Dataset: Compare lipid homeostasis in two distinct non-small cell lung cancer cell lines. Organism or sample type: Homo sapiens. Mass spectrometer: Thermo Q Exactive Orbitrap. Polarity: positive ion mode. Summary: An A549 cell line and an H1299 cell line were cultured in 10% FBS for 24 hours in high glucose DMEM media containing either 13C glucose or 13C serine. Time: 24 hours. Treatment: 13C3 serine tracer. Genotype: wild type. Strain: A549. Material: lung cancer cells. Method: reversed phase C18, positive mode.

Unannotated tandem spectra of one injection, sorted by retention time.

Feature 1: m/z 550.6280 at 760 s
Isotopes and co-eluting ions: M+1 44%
57.0700 ... 0.5
298.3467 ... 1.8
550.6272 ... 100.0

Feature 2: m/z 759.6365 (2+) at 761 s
86.0962 ... 8.4
124.9996 ... 3.2
184.0730 ... 100.0
618.5520 ... 7.8

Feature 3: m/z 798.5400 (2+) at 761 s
57.0700 ... 8.1
67.0542 ... 12.3
69.0334 ... 6.9
69.0698 ... 8.0
71.0855 ... 7.6
79.0543 ... 14.6
81.0696 ... 11.0
83.0853 ... 8.6
86.0963 ... 15.6
91.0541 ... 9.1
93.0698 ... 12.0
95.0853 ... 18.0
97.0647 ... 9.2
97.1011 ... 8.1
107.0854 ... 7.4
109.1010 ... 8.3
120.9660 ... 86.9
121.1011 ... 7.6
124.9994 ... 6.9
131.0854 ... 5.0
135.1167 ... 7.0
145.9980 ... 13.9
146.9817 ... 16.4
164.0080 ... 60.4
167.9792 ... 6.2
176.9921 ... 12.1
184.0732 ... 100.0
185.0766 ... 11.6
262.2520 ... 5.4
307.2987 ... 21.4
427.2569 ... 5.3
487.2197 ... 20.0
635.5365 ... 6.9
657.5201 ... 51.5
675.5315 ... 5.3
755.4951 ... 39.7

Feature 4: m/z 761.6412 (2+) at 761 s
86.0963 ... 7.4
124.9997 ... 3.5
184.0731 ... 100.0
185.0768 ... 10.2

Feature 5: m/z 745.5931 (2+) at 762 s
86.0963 ... 7.7
124.9994 ... 3.3
184.0731 ... 100.0
185.0767 ... 14.6

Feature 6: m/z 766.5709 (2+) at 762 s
55.0544 ... 6.2
57.0700 ... 9.5
67.0542 ... 12.6
69.0334 ... 11.8
69.0698 ... 12.8
71.0856 ... 8.1
79.0541 ... 5.9
81.0698 ... 18.7
83.0852 ... 10.4
85.1007 ... 3.9
86.0963 ... 45.3
93.0698 ... 4.7
95.0854 ... 16.7
97.0647 ... 9.9
97.1008 ... 9.1
107.0855 ... 5.5
109.1010 ... 9.8
120.9659 ... 8.3
121.1009 ... 11.5
135.1168 ... 7.7
146.9815 ... 100.0
164.0081 ... 8.4
184.0733 ... 14.6
236.1486 ... 22.2
237.1516 ... 6.5
279.2675 ... 15.6
356.4476 ... 3.8
483.3867 ... 4.9
500.3975 ... 5.4
501.4005 ... 15.4
502.3985 ... 13.2
561.5215 ... 10.7
578.5224 ... 6.4
583.5032 ... 12.5
625.5135 ... 6.2
707.4973 ... 32.2

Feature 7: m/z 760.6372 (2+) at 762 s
86.0963 ... 7.6
124.9997 ... 3.3
184.0731 ... 100.0

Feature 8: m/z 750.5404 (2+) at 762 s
55.0544 ... 12.9
57.0700 ... 9.4
67.0542 ... 19.5
69.0335 ... 11.6
69.0698 ... 18.1
79.0541 ... 14.5
81.0698 ... 27.4
83.0853 ... 13.0
86.0960 ... 5.5
91.0539 ... 8.2
93.0698 ... 16.9
95.0853 ... 37.5
97.0646 ... 11.6
97.1011 ... 13.7
107.0855 ... 9.8
109.1013 ... 15.2
119.0853 ... 8.6
120.9659 ... 100.0
121.1009 ... 13.3
123.1166 ... 7.9
133.1008 ... 5.8
135.1166 ... 11.8
145.9976 ... 11.3
164.0080 ... 99.7
176.9921 ... 5.9
184.0731 ... 57.7
185.0767 ... 23.0
186.0773 ... 19.1
305.2839 ... 9.2
387.2874 ... 7.8
441.2371 ... 19.7
443.2527 ... 6.8
587.5391 ... 17.2
609.5187 ... 23.5
707.4966 ... 29.2
750.5342 ... 7.2

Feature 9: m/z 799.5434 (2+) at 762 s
67.0541 ... 10.9
69.0336 ... 8.0
69.0698 ... 6.9
71.0853 ... 8.1
79.0541 ... 10.5
81.0697 ... 19.5
83.0853 ... 10.1
91.0542 ... 6.8
93.0698 ... 13.9
95.0853 ... 13.1
97.0645 ... 11.2
97.1011 ... 7.2
107.0853 ... 5.1
109.1013 ... 7.1
120.9659 ... 100.0
121.1007 ... 6.7
131.0850 ... 5.1
145.9983 ... 17.2
146.9814 ... 4.6
164.0079 ... 66.8
165.0116 ... 5.8
176.9919 ... 11.6
184.0731 ... 39.6
185.0757 ... 4.5
307.2997 ... 12.5
308.3022 ... 15.7
446.2708 ... 5.5
487.2194 ... 9.1
488.2261 ... 15.8
636.5441 ... 5.1
657.5198 ... 4.8
658.5223 ... 45.8
676.5330 ... 6.0
706.0652 ... 4.3
756.5014 ... 38.9
799.5374 ... 8.6

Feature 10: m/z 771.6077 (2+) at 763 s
57.0699 ... 11.2
67.0543 ... 5.7
69.0698 ... 4.7
71.0854 ... 10.9
79.0540 ... 3.7
81.0698 ... 12.0
83.0854 ... 5.8
85.1010 ... 6.0
86.0962 ... 8.1
91.0541 ... 3.1
93.0698 ... 7.5
95.0854 ... 13.7
97.1011 ... 5.1
107.0853 ... 4.5
109.1012 ... 7.8
121.1010 ... 4.3
124.9996 ... 3.2
163.1476 ... 3.5
184.0731 ... 100.0
185.0764 ... 12.4
341.3040 ... 3.4
629.5502 ... 6.6
630.5521 ... 37.7

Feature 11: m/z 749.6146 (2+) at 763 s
86.0962 ... 8.8
124.9994 ... 5.1
184.0731 ... 100.0
185.0765 ... 28.3
186.0776 ... 20.3

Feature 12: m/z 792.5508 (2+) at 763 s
57.0699 ... 15.7
67.0542 ... 16.1
69.0333 ... 5.4
69.0699 ... 16.7
71.0855 ... 14.7
79.0543 ... 8.4
81.0695 ... 25.1
83.0853 ... 14.1
85.1010 ... 11.8
86.0963 ... 31.6
91.0541 ... 7.6
93.0696 ... 12.8
95.0854 ... 23.4
97.1010 ... 10.5
107.0854 ... 6.5
109.1010 ... 13.0
111.1165 ... 4.8
120.9659 ... 100.0
121.1010 ... 11.8
123.1162 ... 6.5
145.9984 ... 6.7
146.9816 ... 65.8
164.0081 ... 88.0
184.0734 ... 21.3
341.3046 ... 5.6
465.2345 ... 6.8
604.5349 ... 9.0
605.5494 ... 8.2
606.5488 ... 7.9
607.5587 ... 8.0
609.5148 ... 5.8
629.5469 ... 30.5
651.5298 ... 77.1
733.5197 ... 18.3
749.5029 ... 8.8
808.5070 ... 4.7
